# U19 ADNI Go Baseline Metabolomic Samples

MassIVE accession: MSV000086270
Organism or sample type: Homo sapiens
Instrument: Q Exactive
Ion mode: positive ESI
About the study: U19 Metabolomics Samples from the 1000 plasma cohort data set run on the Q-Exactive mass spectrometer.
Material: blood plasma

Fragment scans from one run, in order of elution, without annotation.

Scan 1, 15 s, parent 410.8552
{"peakList": {"62.9823": 0.088, "80.9483": 1.000, "82.9453": 0.353, "104.9925": 0.032, "120.0032": 0.306, "138.9062": 0.046, "144.9870": 0.061, "159.9978": 0.034, "164.0289": 0.056, "169.9853": 0.085, "174.0136": 0.122, "174.9973": 0.031, "176.0289": 0.043, "176.0656": 0.067, "177.0243": 0.465, "177.0607": 0.325, "180.0055": 0.033, "181.0082": 0.039, "191.0400": 0.119, "191.0762": 0.039, "196.9790": 0.034, "214.0060": 0.041, "220.0660": 0.042, "231.9716": 0.056, "234.9808": 0.186, "237.0338": 0.081, "256.8731": 0.035, "292.9387": 0.034}}

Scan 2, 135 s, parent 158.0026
{"peakList": {"55.9351": 0.378, "56.9429": 0.025, "70.9584": 0.043, "71.9297": 0.029, "72.0813": 0.054, "72.9377": 0.156, "78.9975": 0.148, "88.9688": 0.126, "90.9480": 0.163, "90.9769": 0.076, "97.0079": 0.492, "98.0967": 0.052, "105.9350": 0.031, "106.9921": 0.911, "107.9505": 0.142, "111.9683": 0.063, "113.9638": 0.582, "114.9716": 0.031, "125.0024": 1.000, "125.9609": 0.069, "128.9507": 0.619, "131.9741": 0.224, "135.9451": 0.348, "141.9584": 0.043, "146.9611": 0.227, "149.9848": 0.028, "153.9558": 0.079, "158.0027": 0.044}}

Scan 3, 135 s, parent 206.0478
{"peakList": {"60.9105": 0.043, "80.9480": 0.054, "84.9601": 1.000, "102.9705": 0.143, "116.0529": 0.099, "120.9809": 0.125, "123.0913": 0.048, "125.9862": 0.294, "136.8986": 0.046, "140.9533": 0.056, "143.9966": 0.505, "180.2117": 0.051, "184.9688": 0.129}}

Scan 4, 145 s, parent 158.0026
{"peakList": {"55.9351": 0.340, "70.9585": 0.036, "72.0813": 0.077, "72.9376": 0.172, "78.9975": 0.159, "88.9687": 0.106, "89.9403": 0.028, "90.9480": 0.159, "90.9769": 0.233, "95.0858": 0.031, "97.0078": 0.505, "98.0968": 0.049, "106.9921": 0.794, "107.9505": 0.121, "111.9686": 0.041, "113.9637": 0.581, "114.9716": 0.024, "117.9350": 0.026, "125.0024": 1.000, "125.9611": 0.077, "128.9506": 0.528, "130.0079": 0.042, "131.9741": 0.213, "135.9451": 0.286, "141.9586": 0.055, "146.9611": 0.170, "153.9553": 0.073, "158.0027": 0.024}}

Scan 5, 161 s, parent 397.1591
{"peakList": {"80.9483": 0.117, "83.9938": 0.052, "90.9771": 0.057, "137.0962": 0.045, "262.9218": 0.050, "309.6833": 0.050, "397.1593": 1.000}}

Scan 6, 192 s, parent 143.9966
{"peakList": {"55.0550": 0.046, "58.0659": 0.029, "62.9298": 0.041, "72.0813": 0.153, "83.0497": 0.021, "84.9601": 0.651, "86.0969": 0.023, "97.0080": 0.024, "98.0604": 0.023, "98.0970": 0.029, "100.1123": 1.000, "101.1158": 0.029, "102.0136": 0.033, "102.9705": 0.115, "103.9558": 0.062, "114.1152": 0.350, "115.1188": 0.027, "120.0236": 0.171, "120.9811": 0.037, "121.9661": 0.235, "122.0194": 0.035, "128.1437": 0.023}}

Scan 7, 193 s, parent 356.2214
{"peakList": {"80.9483": 0.080, "90.9770": 0.794, "109.8679": 0.051, "117.0824": 0.052, "177.0548": 0.058, "220.9341": 0.443, "237.0901": 0.347, "254.7325": 0.053, "288.9216": 0.184, "298.3545": 0.053, "314.1753": 0.263, "315.1766": 0.080, "352.4085": 0.057, "356.2211": 1.000}}

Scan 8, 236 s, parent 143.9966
{"peakList": {"58.0658": 0.038, "62.9297": 0.062, "72.0813": 0.175, "84.9601": 0.400, "85.0764": 0.028, "98.0603": 0.030, "98.0966": 0.041, "100.1123": 1.000, "101.1156": 0.040, "102.9705": 0.073, "103.9558": 0.098, "114.1152": 0.231, "115.1187": 0.026, "120.0235": 0.077, "120.9808": 0.032, "121.9661": 0.360, "122.0192": 0.025}}

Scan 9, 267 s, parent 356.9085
{"peakList": {"50.0375": 0.037, "80.9483": 0.126, "82.9453": 0.084, "90.9769": 1.000, "95.9495": 0.048, "121.0637": 0.049, "132.1390": 0.043, "139.0861": 0.048, "220.9339": 0.602, "222.1953": 0.065, "246.2269": 0.049, "274.1397": 0.044, "281.1245": 0.050, "288.9213": 0.200, "302.2198": 0.048}}

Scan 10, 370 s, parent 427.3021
{"peakList": {"71.8938": 0.025, "80.9483": 0.060, "90.9769": 0.154, "96.1096": 0.022, "98.9190": 0.034, "110.0325": 0.026, "113.8875": 0.025, "150.0601": 0.023, "154.0832": 0.026, "159.1840": 0.028, "193.1143": 0.028, "196.0329": 0.025, "208.1625": 0.027, "383.0982": 0.033, "403.4268": 0.030, "427.3020": 1.000}}

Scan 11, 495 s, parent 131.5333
{"peakList": {"78.9994": 0.028, "88.0046": 1.000, "89.0023": 0.473, "90.0011": 0.025, "97.0098": 0.487, "98.0075": 0.234, "100.0141": 0.052, "106.0149": 0.022, "111.0203": 0.039, "112.0180": 0.025, "115.9641": 0.460, "116.9719": 0.049, "117.9595": 0.204, "118.9673": 0.023}}

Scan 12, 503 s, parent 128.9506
{"peakList": {"77.9992": 0.096, "86.0067": 0.066, "87.0044": 1.000, "96.0095": 0.112, "111.9684": 0.052, "112.9668": 0.041, "113.9637": 0.761}}

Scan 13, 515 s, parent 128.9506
{"peakList": {"77.9992": 0.078, "86.0068": 0.054, "87.0044": 1.000, "96.0096": 0.103, "97.0078": 0.022, "111.9684": 0.051, "113.9637": 0.743}}

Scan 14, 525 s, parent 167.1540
{"peakList": {"84.9601": 1.000, "102.9705": 0.202, "118.0349": 0.021, "120.9808": 0.075, "125.9863": 0.036, "126.9719": 0.022, "128.0192": 0.027, "143.9666": 0.022, "143.9965": 0.050, "146.0296": 0.050, "167.1540": 0.195}}
